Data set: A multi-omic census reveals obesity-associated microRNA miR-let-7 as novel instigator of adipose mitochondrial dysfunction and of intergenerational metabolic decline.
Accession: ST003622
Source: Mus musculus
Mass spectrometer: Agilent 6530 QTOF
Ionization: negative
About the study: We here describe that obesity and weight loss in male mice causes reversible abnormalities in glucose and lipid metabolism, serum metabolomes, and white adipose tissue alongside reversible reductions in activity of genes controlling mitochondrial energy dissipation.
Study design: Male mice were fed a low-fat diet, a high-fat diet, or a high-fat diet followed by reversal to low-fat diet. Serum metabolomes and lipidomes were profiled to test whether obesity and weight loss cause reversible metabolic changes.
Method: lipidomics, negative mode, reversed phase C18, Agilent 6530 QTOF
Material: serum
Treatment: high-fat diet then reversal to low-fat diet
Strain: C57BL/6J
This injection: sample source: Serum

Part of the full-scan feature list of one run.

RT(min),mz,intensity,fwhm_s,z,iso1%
6.25,1086.615,2.1e3,12,-,-
6.26,1092.631,2.9e3,12,-,-
6.26,292.025,1.1e3,7,-,-
6.27,951.676,2.9e3,8,-,-
6.27,830.625,1.6e3,10,-,-
6.27,340.124,1.6e3,28,-,-
6.28,223.138,2.1e3,9,-,-
6.28,101.001,2.0e3,35,-,-
6.28,254.218,1.1e3,26,-,-
6.28,121.028,2.1e3,4,-,-
6.28,253.030,1.8e3,13,-,-
6.28,475.210,1.5e3,12,-,-
6.28,1033.678,1.4e3,9,-,-
6.28,1250.619,1.2e3,12,1,64
6.28,1169.621,1.2e3,12,-,-
6.30,488.381,2.9e3,8,-,-
6.30,878.627,2.0e3,11,1,64
6.30,1174.635,1.5e3,14,-,-
6.30,253.034,1.4e3,5,-,-
6.30,850.599,1.1e3,8,-,-
6.31,854.626,3.4e3,9,1,54
6.31,463.375,1.8e3,16,-,-
6.31,563.446,1.2e3,7,-,-
6.32,831.653,3.3e3,9,-,-
6.32,790.592,2.9e3,8,1,54
6.32,382.375,2.5e3,18,-,-
6.32,796.625,1.2e3,7,-,-
6.33,285.180,2.9e3,173,-,-
6.33,288.011,1.7e3,11,-,-
6.33,800.621,1.2e3,8,1,53
6.33,197.048,2.2e3,23,-,-
6.33,225.009,1.8e3,8,-,-
6.34,335.033,1.9e3,57,-,-
6.34,309.178,1.4e3,4,-,-
6.34,822.602,1.3e3,2,-,-
6.34,1191.768,1.2e3,4,1,57
6.34,138.017,1.2e3,11,-,-
6.34,836.620,1.1e3,8,-,-
6.35,113.070,2.3e3,6,-,-
6.35,269.088,2.1e3,9,-,-
6.35,824.641,1.3e3,3,-,-
6.35,489.382,1.1e3,13,-,-
6.37,291.197,2.9e3,53,-,-
6.37,291.158,2.6e3,3,-,-
6.37,171.097,1.4e3,6,-,-
6.37,247.169,1.4e3,5,-,-
6.37,875.647,1.3e3,8,1,66
6.38,481.424,2.2e3,14,1,40
6.38,939.669,1.4e3,17,-,-
6.38,1085.723,3.0e3,6,1,80
6.38,792.574,2.6e3,9,1,60
6.38,808.549,2.0e3,9,1,53
6.38,1014.545,1.1e3,5,1,68
6.40,938.556,3.1e3,7,1,56
6.40,859.668,1.7e3,3,-,-
6.40,901.671,1.2e3,9,-,-
6.41,1020.554,2.9e3,7,1,55
6.41,1102.556,1.5e3,8,1,50
6.41,824.625,1.2e3,6,-,-
6.42,826.633,2.4e3,9,1,50
6.42,223.135,2.0e3,5,-,-
6.42,269.245,1.7e3,17,-,-
6.42,203.031,1.3e3,6,-,-
6.42,820.606,1.2e3,17,-,-
6.42,884.635,1.2e3,24,1,63
6.43,914.555,2.5e3,6,-,-
6.43,900.666,2.2e3,18,-,-
6.43,892.594,1.3e3,5,-,-
6.43,940.608,2.7e3,2,-,-
6.43,862.635,2.3e3,17,1,53
6.43,996.557,1.7e3,9,1,71
6.44,810.563,2.5e3,7,1,49
6.44,626.566,2.0e3,16,-,-
6.45,431.180,1.1e3,3,-,-
6.45,202.031,1.1e3,4,-,-
6.46,531.441,1.5e3,19,-,-
6.46,221.002,1.3e3,5,-,-
6.46,892.590,1.2e3,5,1,63
6.47,1022.572,2.6e3,8,1,57
6.47,253.033,1.5e3,4,-,-
6.47,294.181,1.5e3,4,-,-
6.47,225.010,1.3e3,5,-,-
6.47,1104.579,1.3e3,9,-,-
6.47,325.183,1.2e3,15,-,-
6.48,305.214,3.0e3,85,-,-
6.48,545.454,2.4e3,8,1,44
6.48,941.591,1.8e3,7,-,-
6.48,288.018,1.5e3,3,-,-
6.48,625.556,2.7e3,7,-,-
6.48,376.100,1.7e3,10,-,-
6.48,998.566,1.6e3,9,1,65
6.48,219.005,1.4e3,30,-,-
6.48,852.629,1.4e3,9,1,62
6.48,915.587,1.1e3,4,-,-
6.48,600.509,1.1e3,7,-,-
6.48,836.564,1.1e3,3,-,-
6.49,652.583,1.2e3,13,-,-
6.50,421.155,2.3e3,23,-,-
6.50,916.573,1.8e3,10,-,-
6.50,1118.661,1.3e3,12,1,63
6.52,800.564,1.9e3,6,1,65
6.52,401.137,1.4e3,7,-,-
6.52,430.156,1.3e3,47,-,-
6.52,284.263,1.2e3,13,-,-
6.53,1036.643,2.2e3,14,1,58
6.53,563.464,1.4e3,7,-,-
6.53,203.028,1.4e3,5,-,-
6.54,374.994,1.7e3,6,-,-
6.55,956.657,2.1e3,9,1,51
6.55,878.647,2.0e3,9,1,74
6.55,376.103,1.6e3,6,-,-
6.55,358.997,1.3e3,23,-,-
6.55,794.567,1.2e3,9,1,52
6.56,817.624,3.3e3,5,-,-
6.56,860.625,3.0e3,11,1,57
6.56,113.070,2.4e3,5,-,-
6.56,154.999,1.6e3,6,-,-
6.56,1002.641,1.1e3,9,-,-
6.57,978.643,2.3e3,9,1,68
6.57,770.568,1.3e3,7,-,-
6.57,269.088,2.0e3,20,-,-
6.57,746.551,1.2e3,9,-,-
6.59,860.639,2.6e3,5,-,-
6.59,374.992,2.2e3,31,-,-
6.59,979.649,1.4e3,8,-,-
6.59,802.577,1.3e3,7,1,55
6.59,944.678,1.1e3,18,1,52
6.59,822.625,1.1e3,13,-,-
6.60,217.116,2.1e3,4,-,-
6.60,431.178,1.1e3,11,-,-
6.61,288.017,1.9e3,3,-,-
6.61,234.974,1.4e3,15,-,-
6.61,195.083,1.4e3,16,-,-
6.61,1167.667,1.2e3,9,1,64
6.62,581.428,2.2e3,7,1,44
6.62,179.055,2.0e3,61,-,-
6.62,1091.683,1.8e3,9,1,72
6.62,1003.660,1.7e3,8,1,76
6.62,821.625,1.7e3,8,-,-
6.62,319.229,1.3e3,66,-,-
6.62,1085.667,1.3e3,9,1,74
6.62,771.632,2.2e3,9,1,45
6.62,846.907,1.4e3,6,-,-
6.62,171.133,1.3e3,30,-,-
6.62,466.308,1.2e3,32,-,-
6.63,155.000,2.0e3,8,-,-
6.63,1173.687,1.6e3,8,1,55
6.63,269.240,1.4e3,9,-,-
6.63,926.676,1.4e3,7,-,-
6.64,628.533,1.6e3,7,-,-
6.64,970.705,1.2e3,5,-,-
6.65,704.556,1.4e3,10,1,49
6.66,341.110,2.7e3,52,-,-
6.66,489.278,2.5e3,125,1,27
6.66,340.123,1.7e3,17,-,-
6.66,382.011,1.1e3,37,-,-
6.67,943.679,1.3e3,7,-,-
6.67,719.528,1.1e3,6,-,-
6.67,836.633,2.1e3,8,1,49
6.67,723.523,1.6e3,7,-,-
6.67,155.027,1.4e3,6,-,-
6.67,970.710,1.1e3,11,1,66
6.68,860.668,3.0e3,5,1,57
6.68,804.610,2.7e3,9,1,58
6.68,859.667,1.6e3,12,-,-
6.68,930.653,1.5e3,13,-,-
6.68,401.135,1.3e3,14,-,-
6.68,873.004,1.3e3,10,-,-
6.68,466.305,1.2e3,3,-,-
6.69,942.681,2.5e3,7,-,-
6.69,914.657,2.1e3,7,1,69
6.69,888.670,1.5e3,12,-,-
6.70,874.684,3.2e3,8,-,-
6.70,1199.701,1.9e3,8,1,65
6.70,1111.682,1.6e3,9,1,76
6.70,1030.685,1.5e3,8,-,-
6.70,890.685,1.5e3,12,1,60
6.70,651.572,1.5e3,9,1,48
6.70,401.141,1.3e3,5,-,-
6.70,203.100,1.2e3,19,-,-
6.71,911.663,2.1e3,8,-,-
6.71,1193.688,1.5e3,8,1,81
6.71,171.097,1.4e3,4,-,-
6.71,699.518,1.4e3,8,-,-
6.71,294.180,1.2e3,9,-,-
6.72,797.652,2.9e3,8,-,-
6.72,305.158,1.3e3,3,-,-
6.72,650.570,3.0e3,10,-,-
6.72,1029.679,2.0e3,9,-,-
6.72,340.123,1.9e3,16,-,-
6.73,197.048,2.3e3,66,-,-
6.73,217.121,2.0e3,8,-,-
6.73,269.089,2.0e3,19,-,-
6.74,832.643,2.2e3,12,-,-
6.74,499.170,2.0e3,79,-,-
6.74,863.654,1.4e3,10,-,-
6.74,885.674,1.3e3,12,-,-
6.75,831.653,2.9e3,6,-,-
6.75,936.675,2.3e3,8,1,63
6.75,914.677,1.4e3,4,-,-
